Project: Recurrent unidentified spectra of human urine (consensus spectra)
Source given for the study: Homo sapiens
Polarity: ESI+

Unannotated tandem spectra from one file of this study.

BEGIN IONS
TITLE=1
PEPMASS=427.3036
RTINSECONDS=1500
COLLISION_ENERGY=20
427.3034 100
413.0032 3
369.4441 2
379.7905 2
215.2753 2
154.1077 2
81.0769 2
407.4976 2
228.2168 2
380.9032 2
303.6824 2
78.9328 1
62.0500 1
74.0337 1
END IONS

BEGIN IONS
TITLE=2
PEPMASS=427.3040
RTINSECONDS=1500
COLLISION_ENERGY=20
427.3040 100
411.6541 1
248.2576 1
286.1676 1
351.6687 1
318.3098 1
268.0309 1
303.0956 1
332.9626 1
106.9449 1
175.1752 1
143.8144 1
370.0185 1
91.8680 1
52.9525 1
END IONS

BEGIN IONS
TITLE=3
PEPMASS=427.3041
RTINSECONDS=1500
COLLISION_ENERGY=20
427.3040 100
128.0162 2
218.9897 2
319.8737 2
364.6762 2
185.0302 2
340.2294 2
75.9559 1
94.9925 1
65.9518 1
END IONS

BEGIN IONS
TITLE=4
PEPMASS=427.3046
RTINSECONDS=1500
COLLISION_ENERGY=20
427.3037 100
207.0195 4
121.1017 4
178.9556 4
191.9131 4
416.4053 4
422.9785 3
350.6827 3
249.9662 2
END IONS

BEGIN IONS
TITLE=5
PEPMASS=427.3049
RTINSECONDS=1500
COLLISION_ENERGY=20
427.3036 100
308.8277 3
167.9577 3
59.0643 3
329.7934 3
189.7750 3
66.0670 3
267.0334 2
298.2294 2
271.9403 2
176.0014 2
283.9483 2
343.6742 2
229.7565 2
298.3240 2
303.0718 2
375.0988 2
325.1707 2
414.1298 2
103.0878 2
55.9400 2
72.0258 1
END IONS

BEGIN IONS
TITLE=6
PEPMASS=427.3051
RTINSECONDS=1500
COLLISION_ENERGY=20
427.3044 100
178.2180 2
61.8886 2
285.0139 2
303.0088 2
102.0340 2
351.6652 2
378.1904 2
51.0304 2
170.1896 1
308.2153 1
END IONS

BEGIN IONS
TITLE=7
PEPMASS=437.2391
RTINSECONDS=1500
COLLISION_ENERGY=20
437.2367 100
133.0865 1
392.2277 1
180.2079 1
215.0616 1
158.9975 1
111.9337 1
59.8997 1
220.9337 1
241.9779 1
375.3133 1
238.1315 1
50.0322 1
216.1581 1
END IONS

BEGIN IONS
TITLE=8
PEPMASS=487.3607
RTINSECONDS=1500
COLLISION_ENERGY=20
487.3601 100
228.9982 1
80.9475 1
318.7555 1
212.1670 1
273.8951 1
413.1573 1
197.9314 1
378.9807 1
192.0686 1
266.7081 1
247.1781 1
173.0776 1
END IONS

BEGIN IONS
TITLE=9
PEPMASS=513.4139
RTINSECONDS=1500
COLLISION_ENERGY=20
513.4134 100
248.1865 6
486.8642 6
442.9937 5
253.8293 5
117.0775 5
220.2636 5
299.3621 5
61.9790 5
177.8402 4
55.0854 3
56.0181 3
END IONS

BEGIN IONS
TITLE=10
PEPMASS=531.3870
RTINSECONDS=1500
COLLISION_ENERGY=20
531.3871 100
173.0781 3
228.9986 3
439.7606 2
310.8327 2
226.9514 2
200.2004 2
424.6569 2
290.7243 2
407.2254 2
70.0278 2
190.9984 2
64.0546 1
END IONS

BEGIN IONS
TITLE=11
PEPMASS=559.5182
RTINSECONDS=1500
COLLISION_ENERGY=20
559.5172 100
487.2237 6
162.0593 6
102.9108 6
150.9559 5
397.2591 5
494.0249 5
152.0535 4
262.2734 3
50.9545 3
85.9970 3
238.0231 3
END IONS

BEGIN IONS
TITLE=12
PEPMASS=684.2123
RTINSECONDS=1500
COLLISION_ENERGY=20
429.0898 100
355.0706 48
359.0289 29
239.0955 18
299.0626 11
221.0852 10
225.0441 8
312.2992 6
295.1042 6
281.0516 5
316.7261 5
340.3409 5
190.0140 5
447.0965 4
52.9435 4
209.0620 4
184.1245 4
607.3407 4
65.9042 4
221.8423 3
53.9142 3
END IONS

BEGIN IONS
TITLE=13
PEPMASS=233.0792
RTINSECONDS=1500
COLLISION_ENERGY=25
233.0798 100
163.0283 36
189.0439 21
84.9601 21
194.9114 20
207.0546 20
145.0175 16
119.0018 15
100.9912 11
212.9220 9
175.1317 9
56.9649 8
215.0895 8
209.9789 8
217.9273 6
151.0330 6
216.1744 5
63.9616 5
110.0997 5
194.9238 4
149.9853 4
80.0360 3
222.8428 3
END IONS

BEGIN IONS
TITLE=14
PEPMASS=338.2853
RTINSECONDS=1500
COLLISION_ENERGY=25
338.2850 100
291.8755 2
314.8925 1
292.8753 1
315.8917 1
100.1122 1
321.3160 1
83.0856 1
97.1012 1
309.9020 1
END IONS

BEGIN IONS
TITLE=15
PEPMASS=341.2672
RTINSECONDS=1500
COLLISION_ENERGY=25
341.2667 100
152.9471 3
294.8375 3
80.9478 3
136.0481 2
144.9571 2
313.8453 1
95.0855 1
319.8549 1
137.0684 1
135.8233 1
185.1619 1
328.2860 1
67.9696 1
295.8972 1
185.1517 1
82.9446 1
53.9493 1
END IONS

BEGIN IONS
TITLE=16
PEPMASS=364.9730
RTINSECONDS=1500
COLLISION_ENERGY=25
228.9983 100
80.9479 5
198.9875 4
90.9767 4
202.9829 3
184.8886 2
157.0075 2
235.2310 2
END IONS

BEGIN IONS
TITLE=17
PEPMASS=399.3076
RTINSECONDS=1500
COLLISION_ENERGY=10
399.3074 100
299.1617 1
END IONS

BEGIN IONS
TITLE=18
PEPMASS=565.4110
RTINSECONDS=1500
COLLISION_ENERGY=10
458.7881 100
565.4104 90
459.2898 42
450.2744 13
450.7755 5
181.2312 3
384.4176 3
356.7369 3
454.9063 3
358.7800 3
52.9946 3
260.9794 2
348.1858 2
END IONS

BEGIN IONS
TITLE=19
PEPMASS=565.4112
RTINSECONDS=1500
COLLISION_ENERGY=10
565.4108 100
458.7882 99
459.2895 36
450.2747 7
458.7510 5
556.8967 5
173.0786 4
533.5991 3
80.9001 3
308.7576 3
289.1162 3
348.6606 3
365.0211 3
441.3154 2
227.9264 2
END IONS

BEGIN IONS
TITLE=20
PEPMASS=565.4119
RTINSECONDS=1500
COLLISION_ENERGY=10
565.4101 100
458.7878 96
459.2904 29
178.2257 14
450.2748 10
173.0789 6
337.9099 6
499.8522 5
451.1563 5
328.0105 5
371.8467 5
430.3986 5
84.0785 5
247.2583 5
93.0098 5
211.9218 5
252.2254 5
78.0496 5
394.6838 4
496.7228 4
118.8821 3
192.1760 3
212.7765 3
END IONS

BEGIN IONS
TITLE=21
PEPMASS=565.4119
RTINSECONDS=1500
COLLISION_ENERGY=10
458.7881 100
565.4105 91
459.2902 29
450.2774 6
168.8881 4
556.9022 4
251.8518 4
529.9398 3
337.0767 3
99.9845 3
244.8926 3
101.1156 3
228.7513 3
435.6688 3
149.9972 3
270.8030 3
END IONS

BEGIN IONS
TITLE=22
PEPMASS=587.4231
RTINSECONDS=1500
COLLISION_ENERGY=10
587.4229 100
480.8007 61
481.3021 25
472.2884 8
88.0742 5
449.9962 5
509.8176 5
474.7086 4
173.0783 4
221.9075 4
494.0583 4
183.0977 4
306.7239 4
183.2174 4
60.9326 4
87.0157 3
317.8136 2
END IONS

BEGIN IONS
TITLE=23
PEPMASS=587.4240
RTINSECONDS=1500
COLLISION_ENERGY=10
587.4228 100
480.8003 82
481.3020 37
472.2869 6
554.7741 6
147.0912 5
377.2948 5
114.0018 5
358.7798 5
141.9971 5
130.1492 5
404.3423 4
80.9931 4
58.0512 3
191.0765 3
60.9405 3
88.0919 2
END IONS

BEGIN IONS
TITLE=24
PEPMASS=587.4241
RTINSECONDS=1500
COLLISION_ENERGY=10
587.4238 100
480.8007 70
481.3024 34
562.6602 5
249.3056 5
327.0257 5
344.7773 4
306.3103 4
559.2955 4
444.5144 4
126.0651 3
END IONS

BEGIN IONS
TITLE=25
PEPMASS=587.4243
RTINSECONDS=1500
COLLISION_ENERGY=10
587.4235 100
480.8011 75
481.3027 31
395.8115 5
173.0781 4
546.0536 4
250.0710 4
163.8241 3
194.1021 3
450.8506 3
472.7931 3
435.3790 3
504.6901 3
325.9584 3
566.5977 3
420.0752 3
398.6671 3
585.5448 3
201.1260 3
380.1032 2
96.0386 2
END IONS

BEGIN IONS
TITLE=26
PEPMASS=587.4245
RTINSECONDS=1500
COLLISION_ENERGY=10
587.4233 100
480.8006 81
481.3026 29
545.8138 4
339.9677 4
419.9189 4
173.0781 4
202.9016 4
407.4459 4
269.9363 4
457.0639 4
347.9438 4
282.2408 4
504.4248 4
231.1933 3
219.1088 3
141.8588 2
150.9693 2
END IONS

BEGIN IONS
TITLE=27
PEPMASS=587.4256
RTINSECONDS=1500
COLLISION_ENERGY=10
587.4241 100
480.8011 73
481.3024 15
472.2875 7
178.2148 4
136.1349 4
357.8788 4
307.9597 4
149.9482 3
190.9107 3
541.2736 3
495.5387 3
70.0898 2
352.8209 2
END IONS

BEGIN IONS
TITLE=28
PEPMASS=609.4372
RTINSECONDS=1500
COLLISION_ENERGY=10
609.4365 100
502.8144 58
503.3153 26
173.0780 10
178.2256 8
517.1195 6
229.8427 5
129.0976 5
105.0573 5
195.8805 3
267.8930 3
59.9052 3
197.1447 3
END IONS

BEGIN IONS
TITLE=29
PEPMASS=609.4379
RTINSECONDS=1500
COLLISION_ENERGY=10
609.4371 100
502.8139 66
503.3163 26
173.0786 5
133.0857 3
221.1389 3
526.9437 3
336.8356 3
480.4813 3
310.0245 3
276.9897 3
472.9018 3
204.8347 2
335.9113 2
127.0933 2
233.2780 2
245.0923 2
115.0702 2
209.2307 1
67.0770 1
END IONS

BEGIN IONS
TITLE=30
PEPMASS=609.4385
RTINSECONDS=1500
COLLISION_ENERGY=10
609.4366 100
502.8148 48
503.3165 21
533.3179 5
78.9235 5
355.2101 5
262.9942 5
161.9696 4
291.9058 4
130.8869 3
115.0047 3
211.9650 3
END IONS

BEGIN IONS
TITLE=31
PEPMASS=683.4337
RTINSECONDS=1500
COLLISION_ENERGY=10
683.4336 100
429.0882 1
END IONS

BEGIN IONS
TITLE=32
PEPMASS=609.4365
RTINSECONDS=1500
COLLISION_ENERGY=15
502.8135 100
503.3149 38
494.2999 22
609.4357 22
177.1119 13
178.2259 12
221.1382 12
133.0856 11
494.8028 10
89.0597 10
243.1510 9
173.0782 9
480.8015 6
484.9777 6
265.1648 5
217.9394 5
379.0095 5
195.7745 5
469.7939 5
150.1110 5
282.2216 5
243.8119 5
198.9367 4
168.7901 4
110.9149 3
58.9527 3
END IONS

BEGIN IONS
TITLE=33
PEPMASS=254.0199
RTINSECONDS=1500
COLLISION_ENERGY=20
208.0130 100
209.0117 50
185.8890 32
185.0139 21
181.9984 15
231.0198 13
187.0301 12
205.9978 11
213.0085 10
249.0417 10
150.0854 9
58.8927 9
86.0236 9
209.8882 8
107.8437 8
146.0590 7
END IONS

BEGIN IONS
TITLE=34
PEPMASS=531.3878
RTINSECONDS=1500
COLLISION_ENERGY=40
531.3870 100
228.9984 10
184.8890 8
331.1530 3
90.9769 3
515.0976 3
230.9935 3
251.3083 3
76.0395 3
94.9853 2
64.9705 2
127.1290 2
182.1983 2
379.1037 2
310.2861 2
313.3149 1
END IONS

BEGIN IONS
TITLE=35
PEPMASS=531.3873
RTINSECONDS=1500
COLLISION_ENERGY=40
531.3866 100
184.8887 7
228.9980 6
230.9927 3
242.8474 2
200.8627 2
80.9479 2
445.7227 2
324.4044 2
337.1857 2
67.0050 2
317.1353 2
294.7891 2
363.8446 2
260.0247 2
476.3382 2
90.9768 1
END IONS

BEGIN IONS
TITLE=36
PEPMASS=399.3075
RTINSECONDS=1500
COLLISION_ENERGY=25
399.3075 100
END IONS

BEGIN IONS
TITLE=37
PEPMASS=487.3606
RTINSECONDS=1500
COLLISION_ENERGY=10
487.3602 100
END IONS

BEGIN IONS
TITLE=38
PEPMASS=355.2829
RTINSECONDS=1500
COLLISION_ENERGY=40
355.2824 100
308.9005 16
218.9053 13
241.9208 10
80.9482 6
309.9010 5
264.9371 4
214.8738 4
326.9103 4
246.8994 3
219.9047 3
91.0574 2
90.9767 2
269.9154 2
114.0735 2
82.9450 2
331.9164 2
242.9203 2
268.9785 2
232.9202 2
115.9642 2
117.0853 2
285.0092 2
334.3419 1
194.9584 1
111.1034 1
346.7774 1
185.0255 1
END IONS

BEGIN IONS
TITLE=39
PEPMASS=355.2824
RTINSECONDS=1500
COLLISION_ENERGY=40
355.2817 100
228.9982 25
308.9002 18
218.9047 15
80.9478 10
200.8939 8
229.9961 8
82.9449 7
202.9823 6
184.8882 5
90.9763 5
290.8907 5
309.8998 5
164.0486 4
198.9868 4
218.2249 4
344.1041 4
198.9755 4
307.9931 4
217.9178 4
113.0576 4
321.3631 4
216.9983 4
246.9008 4
207.8135 3
64.9585 3
134.9581 2
END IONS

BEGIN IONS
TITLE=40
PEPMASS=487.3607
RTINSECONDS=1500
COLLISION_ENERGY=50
487.3603 100
305.1568 14
184.8885 10
80.9477 8
228.9981 7
185.8883 4
308.0544 4
303.6668 4
69.0591 4
311.3650 4
59.0198 4
137.1420 4
477.1035 3
END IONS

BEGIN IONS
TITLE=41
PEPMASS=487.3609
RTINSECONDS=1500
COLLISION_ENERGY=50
487.3605 100
184.8887 9
305.1569 6
178.2283 6
80.9479 4
228.9982 4
254.3134 3
166.0569 3
350.2839 3
318.9814 3
287.7105 3
262.8272 3
113.0196 2
END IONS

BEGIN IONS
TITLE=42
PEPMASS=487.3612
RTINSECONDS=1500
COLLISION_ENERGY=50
487.3607 100
305.1569 9
184.8889 7
90.9766 5
80.9477 3
82.9448 3
211.9492 3
400.3011 3
282.0565 3
300.1282 3
461.7408 2
231.8003 2
90.0744 2
148.1038 2
131.8465 1
130.8917 1
78.8756 1
END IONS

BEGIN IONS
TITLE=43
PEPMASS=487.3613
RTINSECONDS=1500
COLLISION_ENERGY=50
487.3603 100
178.2278 10
228.9976 7
305.1571 6
80.9479 6
184.8895 5
478.0824 4
161.8029 4
72.9474 4
223.7466 4
172.8999 4
420.8289 4
57.0449 3
192.8631 2
198.7625 2
92.0584 2
END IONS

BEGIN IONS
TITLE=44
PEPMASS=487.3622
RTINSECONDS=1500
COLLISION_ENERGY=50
487.3606 100
305.1566 8
184.8888 7
80.9480 6
178.2271 6
200.0084 5
203.1725 5
82.9450 5
454.7484 5
437.8918 4
85.9620 4
66.9128 4
85.0582 4
230.0547 3
END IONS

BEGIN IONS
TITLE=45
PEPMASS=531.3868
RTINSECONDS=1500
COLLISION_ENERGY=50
531.3861 100
184.8890 23
228.9976 13
230.9934 8
173.0789 5
448.2054 5
90.9464 5
120.0899 5
491.7291 5
59.0316 5
87.9885 4
END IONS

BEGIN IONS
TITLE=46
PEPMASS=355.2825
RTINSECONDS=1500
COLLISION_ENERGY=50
355.2816 100
228.9978 30
308.9000 22
218.9048 16
80.9477 13
200.8943 9
184.8879 9
90.9765 8
82.9447 8
202.9823 7
246.8986 6
91.0573 6
122.1459 6
208.0744 6
305.2821 6
224.7465 3
END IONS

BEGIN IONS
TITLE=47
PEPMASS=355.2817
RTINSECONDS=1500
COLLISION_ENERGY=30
355.2813 100
308.8998 5
228.9982 4
90.9766 1
80.9478 1
184.8888 1
82.9448 1
309.9005 1
END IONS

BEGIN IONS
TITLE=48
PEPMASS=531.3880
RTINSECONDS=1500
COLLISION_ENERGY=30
531.3867 100
228.9983 6
230.9938 5
173.0779 5
184.8889 4
255.8869 4
508.6124 4
315.9883 3
158.8947 3
510.7539 3
119.8585 2
END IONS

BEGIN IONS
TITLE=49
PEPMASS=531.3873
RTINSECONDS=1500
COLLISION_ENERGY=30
531.3871 100
228.9977 5
184.8889 2
173.0785 2
200.8631 2
242.8483 1
252.8766 1
226.9514 1
526.5043 1
505.8640 1
346.7896 1
193.0664 1
90.9766 1
81.0155 1
455.1458 1
158.0308 1
442.2150 1
445.1952 1
318.8897 1
331.1511 1
337.9036 1
80.9274 1
225.2665 1
351.7179 1
267.1564 1
50.0267 1
60.0381 1
237.1180 1
END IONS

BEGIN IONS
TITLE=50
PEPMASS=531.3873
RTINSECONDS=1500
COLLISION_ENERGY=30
531.3870 100
228.9978 5
184.8887 5
173.0783 4
160.8593 3
276.7704 3
203.1703 3
413.3834 3
250.1846 3
243.7623 2
216.9684 2
139.9669 2
513.3033 2
305.8419 2
140.8976 2
68.0120 2
END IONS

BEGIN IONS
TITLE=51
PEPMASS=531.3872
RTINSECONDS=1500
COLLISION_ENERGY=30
531.3871 100
228.9981 11
173.0788 5
329.1846 5
87.0208 5
89.9911 5
312.3683 5
524.6173 5
220.1235 4
430.6579 4
188.8436 4
298.0468 4
85.0293 4
395.4424 4
193.0958 4
367.9887 4
72.0411 3
END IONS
